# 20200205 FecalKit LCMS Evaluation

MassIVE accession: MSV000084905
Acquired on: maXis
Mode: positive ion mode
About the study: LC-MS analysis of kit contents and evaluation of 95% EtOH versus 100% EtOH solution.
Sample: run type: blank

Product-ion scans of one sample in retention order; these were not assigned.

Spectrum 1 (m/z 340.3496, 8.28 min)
81.0387/4
83.0544/10
85.0697/3
93.0402/3
95.0558/5
97.0718/10
100.0485/3
109.0743/4
111.0526/6
111.0880/6
114.0641/6
121.0742/4
125.0695/3
125.1086/3
128.0818/5
135.0924/7
139.0861/3
142.0995/3
149.1090/4
156.1183/4
212.1860/2
226.2038/3
282.2660/2
303.2924/11
304.2951/3
321.3041/21
322.3065/7
338.3320/100

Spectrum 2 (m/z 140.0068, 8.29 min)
80.9168/20
123.0501/10
126.9374/8
140.0069/100

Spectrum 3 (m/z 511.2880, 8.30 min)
80.9191/7
82.9139/8
130.0590/9
137.0343/10
155.1552/8
165.0657/8
215.0531/12
235.0753/8
239.2175/8
242.8373/8
243.0132/8
252.0971/8
253.1335/8
279.1139/10
279.1437/9
307.2320/10
323.1864/9
353.1455/9
367.9040/9
394.2142/8
395.9994/8
407.2093/11
451.4176/10
455.8045/8
473.0129/10
508.2896/9
509.3026/8
511.2943/100

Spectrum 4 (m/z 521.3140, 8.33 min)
80.9169/13
101.0376/8
121.0724/7
146.8973/13
181.0546/8
184.8644/8
200.9518/7
207.0169/13
251.1132/8
254.0480/7
259.0462/7
277.8501/7
280.0890/7
280.1463/7
298.9691/7
305.3024/8
325.1411/7
339.3354/9
351.2403/12
376.2801/8
459.3513/8
463.2257/8
484.7769/7
518.3764/10
519.2000/10
519.2681/16
519.3905/7
521.3169/100

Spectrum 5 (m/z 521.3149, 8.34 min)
80.9177/5
96.8970/6
99.0508/4
117.9384/4
124.0577/6
137.0334/5
171.0021/5
176.0149/4
190.8833/6
225.0837/4
226.9316/7
256.1457/4
271.3087/4
280.9987/4
291.1146/5
351.2793/5
373.3129/5
394.8076/6
417.2768/5
433.1953/5
452.9831/5
459.8045/5
462.0122/5
467.3379/6
487.4045/5
519.2568/6
519.3525/13
521.3108/100

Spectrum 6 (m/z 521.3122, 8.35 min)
157.0650/10
159.0821/8
183.0401/7
193.0613/6
249.0484/6
251.0716/6
281.0509/7
305.1655/6
317.1870/6
321.1926/6
333.0010/9
436.9675/6
442.9371/6
458.1833/8
465.2774/6
473.3505/6
477.8128/6
479.6775/6
483.3316/6
495.8258/7
499.1116/8
505.4530/15
519.2463/6
519.3077/6
519.3669/8
519.4022/6
519.5168/8
521.3118/100

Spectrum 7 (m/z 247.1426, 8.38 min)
80.9121/1
107.9372/1
124.0606/100
125.0626/9
125.8559/1
148.0617/13
164.0694/1
165.0923/5
185.0686/2
189.0922/5
201.9331/1
206.1273/3
207.1240/1
215.0798/2
230.1331/2

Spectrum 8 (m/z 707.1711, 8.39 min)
126.0285/5
135.0505/7
191.9246/6
196.8459/9
207.0468/6
221.0970/5
223.0457/5
225.0209/5
239.0782/5
260.2232/6
302.7867/6
307.0900/6
309.1649/6
313.8289/7
357.0579/5
367.1241/9
369.8021/6
371.0819/6
374.7315/5
404.7084/6
413.8472/6
461.3867/6
509.2463/6
586.9892/5
645.5116/5
655.6183/5
704.7266/5
707.1713/100

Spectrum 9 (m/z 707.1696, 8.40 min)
123.0153/5
128.0603/2
190.9879/2
221.1035/3
223.1160/2
233.1032/2
247.1458/2
273.1090/2
286.9952/2
295.1339/2
300.0658/2
301.0505/2
335.1754/2
342.2641/2
342.9968/2
355.0636/2
356.0495/3
365.1559/2
371.0819/2
377.2614/2
423.3496/2
447.1116/3
525.2457/2
579.2130/2
632.4954/2
691.4434/2
705.5555/4
707.1710/100

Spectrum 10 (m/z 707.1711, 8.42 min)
149.0193/1
153.0361/1
153.1397/1
223.0424/3
224.0458/1
225.0199/1
228.9391/1
268.9977/1
282.0424/1
283.0354/1
298.0577/1
301.0499/1
329.1472/1
343.0078/2
355.0669/2
356.0561/1
357.0617/2
371.0838/1
372.1002/1
373.0934/3
430.0979/1
431.0823/1
445.1077/1
449.1038/2
455.2014/1
476.8186/1
705.5563/2
707.1696/100

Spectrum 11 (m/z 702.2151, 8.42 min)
146.9756/18
207.0151/70
221.0628/19
224.0405/32
225.0263/61
265.0052/19
266.9827/35
268.1177/20
281.0396/28
282.0394/46
283.0346/33
284.9957/34
297.0707/30
299.0464/61
341.0081/37
342.0043/30
355.0619/100
356.0614/29
359.0176/81
360.0208/19
361.0231/24
371.0948/92
373.0988/22
429.0779/66
430.0907/26
431.0875/23
445.1228/39
447.1077/26

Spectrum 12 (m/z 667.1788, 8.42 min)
167.0405/15
184.8679/25
207.0150/16
225.0253/36
239.0756/29
255.2176/13
266.9891/18
299.0479/25
307.7874/15
311.2894/18
324.9739/34
326.9790/13
341.0064/64
343.0054/18
355.0654/47
356.0785/17
359.0162/49
360.0142/26
361.0080/20
367.1541/19
373.0428/15
429.0822/100
430.0865/52
521.8566/14
608.4110/13
646.9355/14
664.4673/16
665.3552/16
